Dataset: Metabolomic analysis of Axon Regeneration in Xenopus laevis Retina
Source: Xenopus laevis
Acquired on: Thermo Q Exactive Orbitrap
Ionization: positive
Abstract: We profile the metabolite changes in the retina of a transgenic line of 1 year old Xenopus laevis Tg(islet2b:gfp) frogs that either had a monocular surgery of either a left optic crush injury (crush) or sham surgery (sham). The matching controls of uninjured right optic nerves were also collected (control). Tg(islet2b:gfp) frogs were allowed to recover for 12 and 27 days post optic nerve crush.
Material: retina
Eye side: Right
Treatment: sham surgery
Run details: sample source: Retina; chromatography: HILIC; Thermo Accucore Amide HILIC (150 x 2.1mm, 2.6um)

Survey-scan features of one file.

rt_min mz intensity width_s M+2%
4.72 352.1811 3.3e5 8 -
4.72 304.2987 3.3e5 8 -
4.72 298.3094 3.2e5 7 -
4.72 114.1277 3.0e5 41 -
4.72 105.1104 3.0e5 6 -
4.72 324.1499 2.2e5 9 -
4.72 120.1018 2.2e5 10 -
4.72 318.2910 1.9e5 7 -
4.72 155.0867 1.9e5 7 -
4.72 127.1227 1.6e5 9 -
4.72 300.3250 1.6e5 7 -
4.72 183.1617 1.6e5 8 -
4.72 117.1134 1.4e5 8 -
4.72 261.1299 1.2e5 7 -
4.72 313.1973 1.2e5 7 -
4.72 360.3610 1.2e5 7 -
4.72 121.0161 1.1e5 9 -
4.72 101.1075 9.2e4 8 -
4.72 81.9882 8.9e4 9 -
4.72 532.3824 8.7e4 8 -
4.72 620.4346 8.6e4 6 -
4.72 76.0761 7.9e4 22 -
4.72 576.4087 7.7e4 7 -
4.76 146.9799 4.9e5 21 -
4.76 131.1176 7.2e4 29 -
4.78 278.0661 1.5e5 9 -
4.78 83.0632 8.3e4 14 -
4.83 83.0622 3.0e5 4 -
4.83 83.0565 9.7e4 8 -
4.88 84.0578 1.9e5 7 -
4.90 106.0394 7.0e4 23 -
4.97 273.1663 1.3e6 4 -
4.97 100.1123 1.3e6 5 -
4.97 217.1041 1.3e6 3 -
4.97 144.9817 1.1e6 28 -
4.97 215.1248 7.3e5 4 -
4.97 196.1439 7.0e5 4 -
4.97 88.0760 6.3e5 5 -
4.97 255.1558 6.0e5 4 -
4.97 256.2990 5.9e5 4 -
4.97 196.2055 4.8e5 4 -
4.97 130.0973 4.8e5 4 -
4.97 114.1107 4.1e5 4 -
4.97 304.2989 4.0e5 4 -
4.97 192.1225 3.8e5 4 -
4.97 332.3301 3.7e5 4 -
4.97 313.1975 3.5e5 4 -
4.97 298.3095 3.5e5 4 -
4.97 164.1277 3.3e5 4 -
4.97 139.1226 2.9e5 4 -
4.97 261.1301 2.7e5 4 -
4.97 90.9770 2.4e5 4 -
4.97 300.3252 2.1e5 4 -
4.97 121.9742 2.1e5 36 -
4.97 169.1331 2.0e5 4 -
4.97 194.1283 1.9e5 4 -
4.97 318.2911 1.8e5 4 44
4.97 144.1015 1.8e5 4 -
4.97 194.1382 1.6e5 4 -
4.97 305.1561 1.5e5 4 -
4.97 224.1751 1.4e5 4 -
4.97 319.1628 1.3e5 4 -
4.97 161.1644 1.1e5 4 -
4.97 360.3613 9.9e4 4 -
4.97 80.9483 9.1e4 4 -
4.97 187.1072 8.9e4 4 -
4.97 213.1091 8.8e4 4 -
4.97 245.0988 8.7e4 4 -
4.97 257.1351 8.7e4 4 -
4.97 276.1409 8.6e4 4 -
4.97 425.2859 8.5e4 4 -
4.97 156.1128 8.5e4 4 -
4.97 123.9713 8.2e4 31 -
4.97 331.2079 8.0e4 4 -
4.97 271.1508 7.7e4 4 -
4.97 168.1491 7.4e4 4 -
4.97 341.2652 7.3e4 4 -
4.97 349.1821 7.2e4 4 -
4.97 153.1383 7.0e4 5 -
4.97 160.1804 6.8e4 4 -
4.97 233.0779 6.7e4 5 -
5.07 215.1247 7.4e5 5 -
5.07 217.1040 6.9e5 6 -
5.07 82.0529 6.0e5 4 -
5.07 79.9901 5.8e5 3 -
5.07 87.0920 4.9e5 3 -
5.07 146.9799 4.2e5 14 -
5.07 90.9769 2.8e5 5 -
5.07 173.0780 2.0e5 6 -
5.07 146.0184 1.8e5 4 -
5.07 144.1015 1.6e5 5 -
5.07 194.1283 1.2e5 5 -
5.07 274.1696 1.1e5 5 -
5.07 143.1175 1.1e5 5 -
5.07 115.1229 1.0e5 3 -
5.07 116.1070 9.1e4 14 -
5.07 182.1283 7.9e4 5 -
5.07 224.1751 7.9e4 5 -
5.14 106.0864 1.2e6 4 -
5.14 102.1280 1.2e6 7 -
5.14 111.0918 9.7e5 6 -
5.14 102.0916 9.1e5 6 -
5.14 97.0763 7.7e5 4 -
5.14 215.1249 7.6e5 6 -
5.14 88.0761 5.2e5 4 -
5.14 85.0765 2.7e5 6 -
5.14 88.1125 2.7e5 6 -
5.14 114.1278 2.6e5 7 -
5.14 105.1106 2.3e5 6 -
5.14 86.0969 2.1e5 6 -
5.14 278.0664 1.8e5 7 -
5.14 80.9483 1.7e5 4 -
5.14 100.0872 1.5e5 7 -
5.14 104.9925 1.5e5 7 -
5.14 194.1284 1.0e5 6 -
5.14 203.1750 8.6e4 6 -
5.14 352.1815 8.2e4 7 -
5.14 101.1157 7.8e4 6 -
5.14 99.0920 6.8e4 6 -
5.19 273.1664 1.2e6 7 -
5.19 217.1041 1.0e6 7 -
5.19 100.1123 8.9e5 4 -
5.19 166.1070 7.4e5 7 -
5.19 255.1559 6.6e5 7 -
5.19 158.9637 6.1e5 4 -
5.19 106.0458 5.2e5 4 -
5.19 256.2991 4.1e5 7 -
5.19 172.9793 3.7e5 4 -
5.19 196.2056 3.6e5 7 -
5.19 313.1976 3.4e5 7 -
5.19 304.2990 3.0e5 7 -
5.19 332.3302 2.8e5 7 -
5.19 298.3096 2.7e5 7 -
5.19 79.9901 2.7e5 6 -
5.19 261.1302 2.1e5 7 -
5.19 216.9222 2.1e5 7 -
5.19 69.0454 1.9e5 4 -
5.19 139.1227 1.9e5 7 -
5.19 318.2913 1.8e5 7 -
5.19 75.0940 1.6e5 7 -
5.19 300.3252 1.5e5 7 -
5.19 305.1561 1.1e5 7 -
5.19 425.2860 1.0e5 7 -
5.19 106.0395 1.0e5 4 -
5.19 271.1508 8.6e4 7 -
5.19 213.1092 8.6e4 7 -
5.19 230.9377 7.9e4 7 -
5.19 227.1247 7.8e4 7 -
5.19 331.2081 7.6e4 7 -
5.19 245.0989 7.6e4 7 -
5.19 360.3614 7.2e4 7 -
5.19 349.1822 6.7e4 7 -
5.21 104.1071 3.9e5 3 -
5.21 115.1229 1.2e5 4 -
5.21 146.0683 7.4e4 6 -
5.32 113.1074 1.1e6 12 -
5.33 87.0920 2.4e5 5 -
5.33 115.1229 9.0e4 5 -
5.33 146.0684 7.3e4 6 -
5.37 86.0968 7.8e4 4 -
5.39 79.9902 2.8e5 5 -
5.40 203.2226 1.4e6 4 -
5.40 232.1149 1.1e6 4 -
5.40 226.9508 7.5e5 12 1
5.40 132.0029 5.6e5 20 -
5.40 217.1041 5.1e5 6 -
5.40 215.1249 4.3e5 9 -
5.40 255.1559 4.2e5 9 -
5.40 158.9637 4.1e5 12 -
5.40 144.9818 3.0e5 8 -
5.40 118.1226 2.9e5 13 -
5.40 240.9664 2.7e5 12 -
5.40 196.1440 1.8e5 9 -
5.40 188.0889 1.7e5 4 -
5.40 294.9380 1.6e5 12 -
5.40 308.9536 1.5e5 12 -
5.40 196.2055 1.4e5 9 -
5.40 199.9901 1.1e5 4 -
5.40 376.9408 9.9e4 12 -
5.40 122.0811 9.2e4 8 -
5.40 362.9251 8.2e4 6 -
5.40 168.1127 7.1e4 8 -
5.49 215.1248 2.0e5 4 -
5.49 210.1330 1.3e5 6 -
5.49 118.1226 1.2e5 7 -
5.49 90.9769 1.1e5 4 -
5.60 102.1279 7.6e4 6 -
5.65 105.0424 1.4e6 4 -
5.67 74.0969 1.4e6 9 -
5.72 74.0969 7.3e5 4 -
5.73 104.1071 3.6e5 10 -
5.79 113.1073 1.9e5 5 -
5.80 102.0915 1.1e5 4 -
5.80 79.9901 7.4e4 4 -
5.94 102.0915 1.0e5 6 -
5.94 83.0608 7.5e4 5 -
6.00 105.0424 1.0e6 5 -
6.05 104.1071 1.1e5 5 -
6.08 74.0969 3.2e5 6 -
6.08 113.1073 1.1e5 5 -
6.08 83.0608 6.9e4 8 -
6.12 105.0424 6.8e5 5 -
6.14 284.3301 1.1e6 4 2
6.14 232.1148 1.8e5 5 -
6.14 273.1662 1.4e5 5 -
6.14 256.2990 1.0e5 4 -
6.14 217.1040 1.0e5 5 -
6.14 226.9507 8.4e4 4 -
6.14 304.2988 7.6e4 4 -
6.14 298.3094 7.1e4 4 -
6.17 105.0424 1.0e6 6 -
6.17 102.0915 1.2e5 8 -
6.17 79.9901 6.7e4 5 -
6.40 102.0915 1.1e5 4 -
6.40 83.0608 8.0e4 4 -
6.42 284.3301 3.7e5 3 2
6.42 113.1073 1.5e5 4 -
6.42 232.1148 9.9e4 4 -
6.52 105.0424 3.7e5 5 -
6.52 104.1071 1.8e5 4 -
6.52 74.0969 1.7e5 4 -
6.52 113.1073 1.3e5 4 -
6.57 83.0608 2.2e5 4 -
6.57 79.9901 1.5e5 4 -
6.57 106.0457 1.2e5 4 -
6.57 86.0968 9.0e4 4 -
6.57 217.1039 7.3e4 5 -
6.57 111.0917 7.2e4 6 -
6.61 105.0424 1.9e5 5 -
6.61 273.1662 1.1e5 5 -
6.62 284.3301 6.7e5 5 2
6.62 104.1071 1.4e5 4 -
6.62 232.1148 9.9e4 4 -
6.78 105.0424 9.8e5 8 -
6.80 105.0424 7.0e5 9 -
6.80 83.0608 7.7e4 4 -
6.82 284.3302 4.3e5 7 2
6.82 273.1663 8.0e4 7 -
6.85 113.1073 2.0e5 4 -
6.85 79.9902 1.0e5 7 -
6.94 232.1148 6.9e4 5 -
7.03 105.0424 1.7e5 6 -
7.08 104.1071 2.1e5 5 -
7.08 74.0969 1.6e5 6 -
7.11 104.1071 7.7e5 3 -
7.11 284.3302 5.1e5 4 2
7.11 273.1663 9.5e4 4 -
7.15 74.0969 4.0e5 5 -
7.18 83.0608 1.7e5 8 -
7.18 79.9902 1.2e5 8 -
7.18 106.0458 8.3e4 8 -
7.18 111.0917 7.0e4 8 -
7.24 104.1071 1.0e5 4 -
7.24 105.0423 1.0e5 5 -
7.24 232.1147 8.2e4 4 -
7.31 284.3301 4.2e5 4 2
7.31 102.0915 1.9e5 4 -
7.31 79.9901 1.0e5 3 -
7.31 273.1662 8.0e4 4 -
7.46 105.0424 5.0e5 3 -
7.46 74.0969 2.8e5 4 -
7.48 105.0424 1.4e6 4 -
7.48 104.1071 7.4e5 4 -
7.48 113.1073 2.5e5 6 -
7.48 102.0915 2.0e5 5 -
7.48 83.0608 1.2e5 5 -
7.48 79.9902 1.0e5 5 10
7.48 273.1663 9.7e4 6 -
7.51 284.3302 4.7e5 6 2
7.58 105.0424 2.7e5 4 -
7.60 102.0915 8.0e4 4 -
7.67 104.1071 8.0e5 8 -
7.67 102.0915 1.8e5 5 -
7.67 83.0608 1.6e5 4 -
7.69 111.0917 6.8e4 6 -
7.71 104.1071 5.9e5 6 -
7.71 284.3302 5.0e5 6 -
7.71 273.1663 1.3e5 6 -
7.71 79.9901 9.1e4 4 -
7.71 255.1558 8.6e4 5 -
7.71 217.1040 8.2e4 6 -
7.71 215.1248 7.1e4 4 -
7.71 313.1974 7.1e4 6 -
7.74 102.0915 1.6e5 3 -
7.74 83.0608 1.2e5 5 -
7.83 105.0424 4.9e5 4 -
7.83 104.1070 3.6e5 9 -
7.86 284.3302 5.1e5 6 -
7.86 113.1073 3.4e5 6 -
7.86 273.1662 1.3e5 6 -
7.86 255.1558 8.4e4 6 -
7.86 215.1247 6.9e4 5 -
7.90 102.0915 2.9e5 6 -
7.90 83.0608 2.4e5 5 -
7.90 79.9901 1.6e5 5 -
7.90 111.0917 9.4e4 6 -
7.90 86.0968 7.8e4 6 -
7.90 106.0458 7.5e4 5 -
7.97 284.3302 5.5e5 5 2
7.97 113.1073 4.0e5 5 -
7.97 102.0915 3.6e5 5 -
7.97 273.1662 1.2e5 9 -
7.97 111.0917 1.1e5 5 -
7.97 106.0458 1.1e5 5 -
7.97 86.0968 9.1e4 5 -
7.97 105.1105 7.4e4 6 -
7.97 97.0763 7.3e4 5 -
7.97 255.1558 7.0e4 9 -
8.00 83.0608 1.8e5 4 -
8.06 74.0969 4.1e5 4 -
8.07 113.1073 2.0e5 5 -
8.16 104.1071 3.5e5 5 -
8.16 113.1073 1.0e5 4 -
8.16 102.0915 9.3e4 4 -
8.21 105.0424 4.4e5 4 -
8.28 104.1071 2.4e5 4 -
8.28 74.0969 1.9e5 5 -
8.28 284.3302 1.4e5 4 -
8.28 113.1073 1.3e5 4 -
8.28 102.0915 7.4e4 4 -
8.40 74.0969 1.9e5 5 -
8.40 113.1073 1.0e5 4 -
8.46 284.3302 2.8e5 3 2
8.46 102.0915 1.4e5 4 -
8.46 273.1663 8.0e4 6 -
8.46 83.0608 7.4e4 4 -
8.51 105.0424 2.6e5 9 -
8.51 104.1071 1.9e5 6 1
8.51 74.0969 1.6e5 7 -
8.53 102.0915 1.3e5 3 -
8.68 113.1074 1.3e5 4 -
8.68 102.0915 1.1e5 4 -
8.68 284.3302 1.0e5 4 -
8.68 83.0608 8.8e4 4 -
8.68 273.1663 7.9e4 4 -
8.77 74.0969 1.8e5 4 -
8.79 113.1073 1.5e5 7 -
8.89 104.1071 4.9e5 4 -
8.89 79.9902 7.1e4 4 10
8.91 102.0915 1.4e5 4 -
8.95 273.1663 9.7e4 6 -
8.96 284.3302 2.0e5 7 -
8.96 113.1074 2.0e5 9 -
8.96 83.0608 1.4e5 3 -
9.02 74.0969 2.8e5 4 -
9.08 102.0915 1.6e5 3 -
9.08 83.0608 1.4e5 3 -
9.08 79.9901 8.9e4 3 -
9.10 113.1073 2.6e5 3 -
9.10 284.3301 2.1e5 3 2
9.10 273.1662 8.0e4 3 -
9.10 208.0387 7.0e4 3 -
9.21 113.1073 1.8e5 4 -
9.22 105.0424 1.1e5 3 -
9.24 83.0608 1.2e5 4 -
9.24 102.0915 9.3e4 5 -
9.33 74.0969 3.1e5 4 -
9.33 83.0608 1.0e5 4 -
9.33 284.3302 8.1e4 4 -
9.33 79.9902 7.3e4 3 -
9.38 105.0424 4.0e5 6 -
9.45 113.1073 1.4e5 4 -
9.45 74.0969 1.0e5 3 -
9.47 284.3301 1.1e5 4 -
9.49 83.0608 7.2e4 3 -
9.57 104.1071 7.8e4 5 -
9.57 113.1073 6.8e4 4 -
9.63 102.0915 1.3e5 3 -
9.63 284.3302 1.2e5 4 -
9.63 79.9901 7.0e4 4 -
9.70 74.0969 2.5e5 3 -
9.70 113.1073 1.7e5 8 -
9.70 102.0915 1.4e5 4 -
9.70 284.3303 9.4e4 4 -
9.70 83.0608 9.3e4 3 -
9.70 79.9902 8.1e4 3 -
9.85 104.1071 2.3e5 3 -
9.85 284.3302 1.7e5 4 -
9.85 74.0969 1.6e5 5 -
9.85 102.0915 8.1e4 4 -
9.85 208.0387 8.1e4 5 -
9.85 273.1663 7.8e4 4 -
9.85 227.0332 6.8e4 5 -
9.87 105.0424 3.1e5 4 -
9.87 104.1071 1.6e5 5 -
9.89 79.9901 7.0e4 4 -
9.99 113.1073 1.3e5 4 -
10.08 105.0424 3.3e5 4 -
10.15 74.0969 3.2e5 4 -
10.15 83.0608 1.6e5 4 -
10.15 113.1073 1.2e5 3 -
10.15 284.3302 8.2e4 3 -
10.27 113.1073 2.2e5 4 -
10.27 102.0915 2.0e5 4 -
10.27 83.0608 1.5e5 4 -
10.27 284.3303 1.4e5 4 -
10.27 79.9902 8.3e4 4 -
10.27 208.0388 6.9e4 5 -
10.52 105.0424 1.0e5 5 -
10.53 104.1071 6.9e4 3 -
